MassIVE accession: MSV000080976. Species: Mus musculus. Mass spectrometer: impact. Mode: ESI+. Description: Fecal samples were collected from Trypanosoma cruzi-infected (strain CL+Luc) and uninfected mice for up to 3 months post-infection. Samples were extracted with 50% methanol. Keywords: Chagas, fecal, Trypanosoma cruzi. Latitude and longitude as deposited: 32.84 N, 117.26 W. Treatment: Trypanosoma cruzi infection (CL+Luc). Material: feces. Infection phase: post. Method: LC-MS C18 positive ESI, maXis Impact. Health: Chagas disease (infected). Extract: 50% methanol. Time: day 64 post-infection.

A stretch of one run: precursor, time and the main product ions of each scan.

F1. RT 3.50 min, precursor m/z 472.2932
mz,intensity
72.0868,8
107.0541,7
137.0644,21
149.0644,4
179.0747,4
205.1381,14
206.1217,84
207.1249,13
220.1368,7
223.1469,5
235.1484,18
236.1320,100
237.1350,17
244.0614,3
250.1471,6
253.1579,7
276.2108,11
277.1950,19
278.1980,4
294.2204,12
295.2237,3
306.2205,18
307.2056,16
308.2084,4
324.2311,12
325.2344,4
455.2560,20
456.2602,7

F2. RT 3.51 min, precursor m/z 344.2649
mz,intensity
69.0765,3
70.0714,18
72.0874,25
84.0864,3
85.0334,3
86.1022,100
87.1041,7
110.0771,9
116.0753,3
120.0856,8
129.1072,4
132.1070,10
147.1177,3
164.1239,3
166.0651,5
183.1539,10
185.1693,62
186.1725,4
187.1490,7
201.1284,3
211.1490,3
213.1648,5
229.1592,42
230.1641,6
233.1520,5
237.1384,6
245.1906,12
265.1060,3

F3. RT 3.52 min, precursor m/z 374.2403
mz,intensity
84.0849,14
86.1020,87
102.0608,14
103.0610,9
110.0753,21
116.0757,58
120.0855,100
129.1053,7
130.0920,11
132.1068,22
133.1084,7
136.0805,14
137.0662,8
141.0710,7
143.1209,8
147.1171,8
149.1007,7
159.1214,7
169.1412,7
197.1328,17
212.1320,9
215.1412,19
217.1372,7
233.1701,17
243.1370,23
263.1425,10
315.1739,10
355.2306,10

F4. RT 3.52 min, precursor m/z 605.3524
mz,intensity
86.1020,12
116.0752,15
147.0809,16
187.1478,43
206.1213,13
215.1439,30
218.1069,14
229.1594,26
236.1164,26
244.1328,100
245.1350,16
265.1606,15
279.1372,17
295.1684,22
297.1480,11
313.1785,33
323.1635,26
331.1885,19
341.1737,30
349.1995,24
359.1866,15
377.1961,18
391.2016,19
392.2180,10
406.2354,13
436.2477,14
454.2613,10
520.2843,10

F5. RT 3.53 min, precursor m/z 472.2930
mz,intensity
72.0871,10
100.0809,2
107.0541,9
112.1170,4
137.0645,23
149.0645,4
179.0746,5
205.1377,14
206.1217,86
207.1248,12
220.1372,8
223.1479,4
235.1479,19
236.1320,100
237.1353,16
250.1474,6
253.1579,5
276.2106,10
277.1952,15
278.1982,3
294.2211,11
306.2210,14
307.2052,16
308.2099,4
324.2314,10
325.2342,3
455.2572,16
456.2597,5

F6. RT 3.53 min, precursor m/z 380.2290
mz,intensity
74.0669,4
86.1023,18
101.0764,8
120.0854,6
124.1169,3
126.1341,2
142.1274,18
143.1240,7
166.0909,3
169.1372,3
187.1484,100
188.1517,10
215.1437,2

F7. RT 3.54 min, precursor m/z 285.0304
mz,intensity
65.0460,2
92.0550,71
93.0580,4
108.0498,90
109.0527,5
110.0653,12
120.0604,6
130.0215,11
132.0185,2
156.0160,100
157.0207,4
158.0123,3

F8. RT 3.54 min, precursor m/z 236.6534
mz,intensity
79.0620,2
84.0874,2
94.0474,5
105.0517,3
107.0546,65
108.0561,5
112.1150,2
121.0694,6
122.0424,8
137.0644,100
138.0689,10
147.0963,2
179.0729,4
206.1211,12

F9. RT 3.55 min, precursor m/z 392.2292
mz,intensity
70.0707,9
84.0868,8
86.0668,8
86.1020,32
88.0815,7
98.1016,100
99.1047,10
103.0610,7
110.0783,10
111.0857,7
116.0747,13
120.0856,33
129.1079,11
132.0871,7
154.1274,6
155.1216,16
156.0835,8
158.0310,7
159.1208,7
166.0938,13
167.0752,6
171.1533,30
199.1485,96
200.1478,12
227.1427,9
235.1220,14
319.1756,89
320.1795,13

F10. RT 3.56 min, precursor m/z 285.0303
mz,intensity
65.0454,3
80.0551,3
92.0546,71
93.0588,3
108.0496,100
109.0524,5
110.0647,10
120.0616,4
130.0213,9
132.0179,2
156.0158,90
157.0186,6
158.0114,3

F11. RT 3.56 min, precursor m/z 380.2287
mz,intensity
74.0656,5
86.1018,26
101.0757,5
110.0768,7
120.0852,13
136.0810,4
142.1280,17
143.1243,6
166.0911,7
169.1359,2
187.1485,100
188.1514,9
215.1428,4
267.1389,5
290.2074,2

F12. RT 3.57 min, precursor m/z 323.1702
mz,intensity
69.0761,4
84.0860,7
86.1021,7
96.0879,4
107.0551,5
109.1054,7
110.0767,7
120.0858,20
121.0651,4
124.0801,36
126.0977,5
130.0910,6
135.1235,4
136.0823,44
137.0670,9
148.1261,5
152.0757,10
164.0747,100
165.0763,11
177.0600,5
178.1315,5
182.0859,17
220.0701,5
236.1336,5
253.0372,7
262.1278,5
271.0490,8
307.2061,6

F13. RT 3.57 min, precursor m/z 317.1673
mz,intensity
86.1019,11
103.0586,4
110.0754,6
116.0753,5
120.0852,8
121.0693,6
131.0921,4
140.0744,9
145.0327,4
147.0743,4
149.0622,4
155.0750,5
156.1051,5
157.1390,7
159.0966,6
162.0601,8
170.0668,5
175.0880,6
175.1229,4
179.0757,7
202.1001,5
228.0764,4
245.1405,100
246.1414,9
247.1424,4
274.0894,5
287.0437,5
301.1524,4

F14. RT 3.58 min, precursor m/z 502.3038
mz,intensity
72.0872,5
112.1168,2
137.0645,19
179.0734,4
235.1479,16
236.1320,100
237.1348,14
250.1479,7
253.1581,6
306.2209,15
307.2057,18
308.2076,4
324.2311,14
325.2345,3
485.2668,9
486.2699,3

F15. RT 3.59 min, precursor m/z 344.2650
mz,intensity
70.0719,4
72.0872,28
86.1020,100
87.1047,8
91.0619,4
110.0759,8
116.0774,3
119.0903,5
120.0862,6
132.1059,11
133.1071,4
137.0668,5
147.0850,5
156.0799,5
157.1038,3
165.0959,5
182.0536,8
183.0547,7
183.1505,5
185.1690,69
186.1703,5
208.0319,5
213.1600,5
216.1774,6
229.1574,6
231.1726,9
245.1897,16
246.1914,3

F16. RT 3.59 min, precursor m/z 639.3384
mz,intensity
116.0757,36
120.0859,32
200.0959,9
211.1473,9
251.1443,10
253.1580,11
263.1426,100
264.1460,13
265.1581,47
266.1605,8
279.1385,21
281.1541,12
293.1534,49
294.1562,11
295.1686,79
296.1702,16
313.1792,39
323.1639,53
324.1672,11
331.1890,14
341.1743,22
359.1857,10
440.2195,36
441.2265,10
470.2314,22
555.2841,14
585.2958,10
621.3109,14

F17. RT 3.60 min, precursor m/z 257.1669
mz,intensity
71.0791,7
84.0859,24
91.0585,9
103.0599,7
107.0542,25
110.1007,8
112.1168,65
113.0758,10
119.0543,8
120.0612,7
129.1431,40
131.0543,15
135.0486,32
136.0491,6
155.1228,95
156.1264,9
179.0889,8
182.0759,7
197.0991,8
203.2286,7
207.0840,8
210.0701,7
211.0806,10
223.0798,20
225.0948,100
226.0985,18
251.0742,99
252.0764,11

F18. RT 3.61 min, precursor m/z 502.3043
mz,intensity
72.0878,4
86.1021,7
112.1172,2
120.0863,5
137.0643,21
138.0679,2
162.0594,18
163.0631,2
179.0744,4
190.0549,3
197.1337,2
206.1216,5
208.0645,3
235.1480,14
236.1321,100
237.1352,15
245.1521,4
250.1476,8
253.1596,5
279.1362,3
306.2217,13
307.2053,16
308.2072,3
324.2319,11
325.2327,2
423.3226,3
485.2681,9
486.2693,3

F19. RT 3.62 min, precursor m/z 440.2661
mz,intensity
72.0873,7
107.0539,10
119.0545,6
120.0862,6
132.0706,8
147.0486,86
148.0521,11
149.0636,6
201.0593,17
203.1219,10
204.1059,37
205.1378,7
206.1220,100
207.1245,13
220.1374,13
223.1487,8
256.0638,7
274.1963,8
276.2103,11
277.1945,33
278.1979,6
291.0674,5
294.2212,36
295.2253,7
323.0936,17
357.1859,8
422.1621,7
425.2446,10

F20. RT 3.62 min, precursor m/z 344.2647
mz,intensity
72.0869,21
84.0870,7
85.0338,9
86.1020,100
95.0910,16
110.0772,14
116.0750,9
119.0910,6
120.0863,6
129.1077,10
130.0708,11
132.1053,9
137.1021,12
138.0671,6
147.0862,6
147.1168,9
156.0815,8
165.0938,14
173.1353,7
185.0994,6
185.1703,29
213.1626,8
215.1448,7
229.1581,6
239.1340,10
245.1901,17
255.0689,8
273.1274,9

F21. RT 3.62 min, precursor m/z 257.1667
mz,intensity
71.0793,8
84.0864,25
86.1008,6
105.0376,5
107.0553,26
110.0752,9
110.1021,7
112.1164,60
113.0752,16
113.1193,6
119.0535,10
121.0734,11
129.1433,18
135.0485,20
155.1221,85
156.1242,7
169.1023,7
177.0728,6
181.0707,6
195.0803,7
207.0869,6
210.0724,9
223.0806,20
225.0952,100
226.0961,11
239.1072,6
251.0743,100
252.0763,16

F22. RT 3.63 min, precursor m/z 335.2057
mz,intensity
86.1023,17
103.0604,7
107.0547,9
110.0750,11
119.0788,14
120.0864,97
128.0773,20
130.0907,7
132.0536,12
132.0847,20
136.0661,31
137.0650,7
147.1209,8
149.0779,11
158.1013,37
159.1025,11
162.0595,7
166.0890,7
175.0424,7
176.1114,100
177.1104,25
187.1501,7
192.1062,10
194.0846,9
204.1313,9
205.1035,12
205.1368,12
302.1811,9

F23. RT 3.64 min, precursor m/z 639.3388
mz,intensity
116.0758,34
120.0858,23
187.1481,14
200.0957,13
215.1430,11
218.1063,25
236.1168,23
251.1423,19
263.1428,100
264.1460,19
265.1577,34
269.1531,15
279.1375,33
293.1531,31
295.1686,62
296.1724,12
297.1479,17
313.1790,63
323.1636,51
331.1897,47
341.1739,33
349.1999,12
359.1844,23
440.2209,22
470.2313,27
488.2420,12
555.2835,15
585.2936,18

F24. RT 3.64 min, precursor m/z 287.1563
mz,intensity
84.0863,3
92.0553,19
93.0738,3
108.0487,12
110.0778,10
120.0830,5
123.0846,5
130.0699,3
131.0919,3
133.1057,3
135.0500,4
135.0834,4
137.0651,5
143.0914,3
144.0872,3
145.1050,5
147.1225,5
148.1141,3
149.1080,3
156.0147,17
157.0903,4
158.0684,10
159.1238,5
161.1375,3
175.1166,6
215.1295,100
216.1333,6
285.1287,5

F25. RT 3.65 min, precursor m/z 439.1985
mz,intensity
72.0879,5
119.0543,6
129.1081,5
147.0489,100
148.0514,9
173.1315,5
201.0594,15
203.1220,5
204.1061,61
205.1098,8
206.1216,21
218.1225,4
221.1321,6
229.1577,5
256.0646,7
265.0909,4
274.1944,5
275.1789,18
277.1943,4
291.0685,6
292.2052,36
293.2086,9
294.2204,5
298.1106,3
323.0948,23
324.0994,5
422.1643,6
425.2454,4

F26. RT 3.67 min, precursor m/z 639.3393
mz,intensity
116.0756,35
120.0857,23
187.1483,14
200.0958,15
218.1061,29
236.1165,26
251.1427,21
263.1426,100
264.1457,17
265.1580,41
269.1530,16
279.1376,32
293.1531,34
295.1688,70
296.1718,12
297.1479,17
313.1792,62
314.1825,11
323.1631,50
331.1894,47
341.1739,33
349.1997,12
359.1843,22
426.2048,11
440.2208,23
470.2306,25
555.2831,14
585.2938,16

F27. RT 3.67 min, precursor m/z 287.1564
mz,intensity
92.0545,2
108.0492,4
156.0150,5
157.0882,2
215.1294,100
216.1332,11

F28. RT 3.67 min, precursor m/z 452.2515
mz,intensity
86.1025,11
100.0807,34
101.0843,2
120.0859,5
126.0971,3
128.0765,2
146.0858,100
147.0881,8
156.0709,8
166.0909,3
213.1643,7
239.1791,4
241.1582,7
259.1680,19
260.1736,4
279.1724,2
287.1661,2
377.1817,2
406.1649,2
450.1612,2

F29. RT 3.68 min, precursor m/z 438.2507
mz,intensity
86.1016,12
98.0648,10
120.0857,19
130.0912,15
145.0336,15
146.0414,12
147.0491,98
201.0597,14
204.1063,65
205.1088,12
206.1219,13
225.0947,17
263.0741,9
265.0885,17
267.1096,9
275.1791,22
290.0873,13
291.0686,54
292.0720,10
292.2061,29
320.1309,12
323.0951,23
348.1271,100
349.1301,21
363.2038,19
419.1985,42
420.2039,12
436.2259,57

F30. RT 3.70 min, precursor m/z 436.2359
mz,intensity
86.1021,12
120.0854,25
130.0905,25
145.0332,15
146.0381,11
147.0486,24
159.0938,8
177.1058,8
201.0598,9
204.1067,16
263.0719,9
265.0892,20
275.1766,7
290.0842,10
291.0692,51
292.2070,9
293.0840,7
320.1317,12
323.0943,7
347.1454,12
348.1262,100
349.1275,19
350.1329,8
363.2017,13
365.1495,7
418.2185,7
419.1994,37
420.1991,12

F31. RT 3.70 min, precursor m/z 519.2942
mz,intensity
70.0724,6
86.1020,26
116.0757,62
117.0783,6
118.0914,13
120.0855,60
121.0890,9
129.1060,7
137.0665,8
173.1326,17
183.1541,11
201.1292,19
206.1209,16
211.1476,100
212.1497,20
229.1579,49
230.1548,5
231.1732,11
239.1427,52
240.1457,13
257.1541,25
258.1524,6
259.1678,7
263.1422,78
264.1442,13
386.2105,9
425.2481,5
517.2506,6

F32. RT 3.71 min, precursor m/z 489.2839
mz,intensity
86.1024,13
88.0826,5
98.1020,13
110.0759,11
116.0756,37
117.0721,5
120.0854,41
129.1063,6
130.0905,6
136.0816,10
145.0422,5
145.0651,100
146.0677,8
147.1178,5
171.1529,20
183.1147,5
199.1484,100
200.1510,13
227.1427,39
228.1459,6
229.1550,6
231.1351,8
263.1425,28
311.2097,6
333.1125,5
338.0804,6
342.1327,10
345.1496,6

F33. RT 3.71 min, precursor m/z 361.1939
mz,intensity
84.0879,4
86.1022,12
110.0759,9
119.0908,3
120.0847,9
129.1094,4
130.0704,3
137.0661,6
143.0893,2
145.0693,2
146.0634,3
149.1003,2
159.0816,3
175.0413,3
177.0775,2
199.1232,3
199.1844,4
200.0959,2
231.1251,3
243.0658,3
289.1653,100
290.1705,11
291.1700,4
303.1836,4

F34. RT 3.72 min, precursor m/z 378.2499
mz,intensity
72.0864,13
84.0862,11
86.1027,100
87.1051,6
104.0567,6
107.0913,8
110.0755,10
116.0742,7
120.0856,87
124.1175,7
128.0760,6
135.0831,6
137.0637,11
142.1256,7
166.0908,20
170.0627,8
172.1208,20
176.1119,13
177.0598,18
185.1693,44
186.1669,6
187.1491,20
213.1657,9
217.1406,16
229.1584,7
263.1443,7
265.1571,12
304.1476,10

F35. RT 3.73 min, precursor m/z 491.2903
mz,intensity
70.0720,8
84.0870,4
86.1029,17
98.1029,6
110.0765,9
116.0390,5
116.0751,28
120.0853,43
131.0885,4
136.0814,10
145.0659,100
146.0676,13
147.1182,8
155.1219,5
157.1385,4
159.0963,6
171.1530,16
187.1474,5
199.1481,85
200.1527,11
201.1271,5
227.1121,5
227.1421,27
229.1634,6
263.1424,21
264.1470,5
311.2105,5
342.1318,9

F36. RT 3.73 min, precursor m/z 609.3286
mz,intensity
86.1025,12
89.0651,9
116.0755,39
120.0857,25
133.0918,19
170.0847,14
187.1478,11
188.0974,11
206.1072,100
215.1428,11
221.1319,13
239.1433,15
249.1260,20
263.1419,87
264.1469,16
265.1580,69
266.1593,8
281.1526,9
283.1675,39
293.1538,40
301.1802,38
311.1644,20
319.1902,54
320.1932,9
329.1727,15
347.1853,29
397.2482,8
440.2213,17

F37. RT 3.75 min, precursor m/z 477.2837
mz,intensity
86.1023,5
101.0761,4
116.0756,29
120.0858,40
121.0892,4
142.1273,5
143.1236,3
187.1484,100
188.1518,12
215.1434,28
216.1461,3
263.1429,30
264.1461,5
354.2304,3
362.2101,2

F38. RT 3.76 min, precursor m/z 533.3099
mz,intensity
86.1024,16
110.0761,4
112.0797,17
116.0755,57
120.0859,54
130.0916,22
132.0705,33
136.0816,7
141.1072,4
157.1132,25
169.1015,10
225.1637,86
226.1675,12
243.1738,18
245.1534,78
246.1580,8
253.1582,51
254.1619,6
263.1421,100
264.1467,21
271.1700,9
273.1479,34
357.1366,10
358.1414,5
375.1472,9
400.2264,9
420.2174,5
531.2462,34

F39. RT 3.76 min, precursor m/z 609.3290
mz,intensity
86.1026,11
116.0760,37
120.0860,36
187.1497,9
188.0951,17
204.0888,10
206.1065,100
215.1435,9
221.1318,10
239.1432,11
249.1279,22
253.1597,10
263.1433,84
264.1469,16
265.1580,57
266.1618,8
281.1537,9
283.1693,28
284.1701,9
293.1525,39
301.1784,29
311.1621,17
319.1891,59
320.1921,11
329.1726,20
347.1847,35
440.2189,17
494.2545,11

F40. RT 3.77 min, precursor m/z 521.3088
mz,intensity
70.0708,8
86.1007,15
100.0818,11
110.0774,9
116.0758,78
117.0790,7
118.0913,100
120.0857,66
121.0895,8
129.1096,10
136.0795,9
173.1322,7
201.1251,8
211.1484,69
212.1504,12
229.1580,39
230.1568,7
231.1738,97
232.1763,17
233.1681,7
239.1420,41
240.1466,8
257.1512,15
259.1692,42
263.1418,82
264.1461,16
386.2155,7
406.2357,15

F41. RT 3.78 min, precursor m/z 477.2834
mz,intensity
86.1021,6
101.0760,4
116.0756,32
117.0784,2
120.0856,40
121.0890,4
142.1278,5
143.1234,3
187.1483,100
188.1512,12
215.1430,25
216.1457,3
263.1428,28
264.1459,5

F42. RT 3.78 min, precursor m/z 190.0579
mz,intensity
89.0451,5
116.0544,78
117.0576,7
134.0657,3
144.0492,100
145.0519,5
162.0592,98
163.0624,5

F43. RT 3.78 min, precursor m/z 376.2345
mz,intensity
70.0713,40
72.0854,6
86.1019,28
98.0991,5
104.0579,14
110.0757,6
116.0760,4
120.0857,91
121.0874,4
123.1226,4
132.1052,5
133.1043,4
137.0279,5
137.0642,8
145.1046,7
149.0655,10
166.0923,7
167.0783,5
172.1190,10
183.1542,9
185.1692,9
217.1394,14
219.1536,12
229.1582,10
263.1430,100
264.1472,16
279.1717,9
303.1468,9

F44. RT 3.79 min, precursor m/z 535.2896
mz,intensity
86.0651,4
86.1023,19
112.0815,7
116.0757,49
117.0781,3
120.0859,44
121.0892,4
130.0908,12
132.0702,58
133.0724,3
136.0806,4
159.0812,4
225.1641,38
226.1665,5
227.1438,4
243.1747,12
245.1532,100
246.1574,16
253.1580,21
254.1636,4
263.1432,70
264.1451,9
271.1696,5
273.1476,35
274.1501,6
375.1472,3
420.2150,3
533.2606,12

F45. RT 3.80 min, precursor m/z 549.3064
mz,intensity
86.1023,7
100.0810,14
116.0758,33
120.0857,26
126.0964,4
144.1062,5
146.0859,100
147.0886,7
166.0551,4
173.0963,3
213.1633,4
233.1684,2
239.1793,33
240.1822,6
241.1601,4
257.1884,5
259.1689,70
260.1721,9
263.1426,50
264.1467,9
267.1738,12
268.1780,3
269.1563,3
285.1854,2
287.1634,35
288.1676,5
414.2400,4
434.2318,6

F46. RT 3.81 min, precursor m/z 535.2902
mz,intensity
86.0662,7
86.1025,17
112.0801,11
116.0756,53
120.0858,49
121.0877,5
130.0912,18
132.0704,62
133.0727,3
136.0816,4
159.0826,4
167.0750,3
180.1060,5
225.1639,39
226.1675,4
227.1412,4
243.1740,14
245.1537,100
246.1562,18
253.1582,22
263.1425,84
264.1454,12
271.1685,6
273.1483,38
274.1513,8
400.2257,3
420.2161,4
533.2623,7

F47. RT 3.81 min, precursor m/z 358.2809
mz,intensity
81.0765,4
86.1021,100
87.1035,6
91.0605,4
96.0514,7
103.0601,7
105.0748,11
107.0538,4
110.0749,4
112.0803,5
120.0867,8
126.0623,3
130.0907,9
131.0543,4
131.0907,4
132.1075,12
133.1056,7
137.0639,4
146.1073,4
147.1201,6
187.1527,3
196.1010,8
197.1053,4
199.1836,26
204.0692,8
227.1797,4
234.1544,5
245.1889,17

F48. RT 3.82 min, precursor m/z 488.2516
mz,intensity
86.1021,6
108.0494,9
120.0496,2
120.0853,7
122.0647,11
126.0598,9
138.0602,21
139.0636,2
145.0653,12
148.0439,4
166.0546,100
166.0891,3
167.0577,10
170.1219,7
295.1686,11
296.1714,3

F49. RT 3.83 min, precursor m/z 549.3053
mz,intensity
86.1020,6
100.0813,13
116.0758,30
120.0855,24
121.0887,2
126.0959,3
144.1067,4
146.0859,100
147.0892,7
156.0719,2
159.0954,2
213.1646,3
233.1695,2
239.1789,22
240.1837,3
241.1576,4
257.1883,2
259.1692,71
260.1727,10
263.1425,45
264.1465,8
267.1740,9
269.1556,2
287.1639,32
288.1663,5
414.2410,2
434.2304,5

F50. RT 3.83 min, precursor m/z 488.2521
mz,intensity
84.0864,3
86.1025,9
102.0588,3
108.0499,9
110.0759,3
116.0764,5
120.0856,14
122.0646,10
126.0595,7
136.0790,3
138.0600,16
145.0658,17
146.0661,3
148.0462,3
156.0826,4
159.0963,5
166.0547,100
166.0908,4
167.0576,8
170.1236,5
171.1204,3
181.1020,4
199.1851,6
233.1321,5
263.1414,3
295.1694,12
341.1734,3
485.3060,3

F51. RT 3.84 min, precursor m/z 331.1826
mz,intensity
110.0746,3
201.1147,3
259.1554,100
260.1594,12
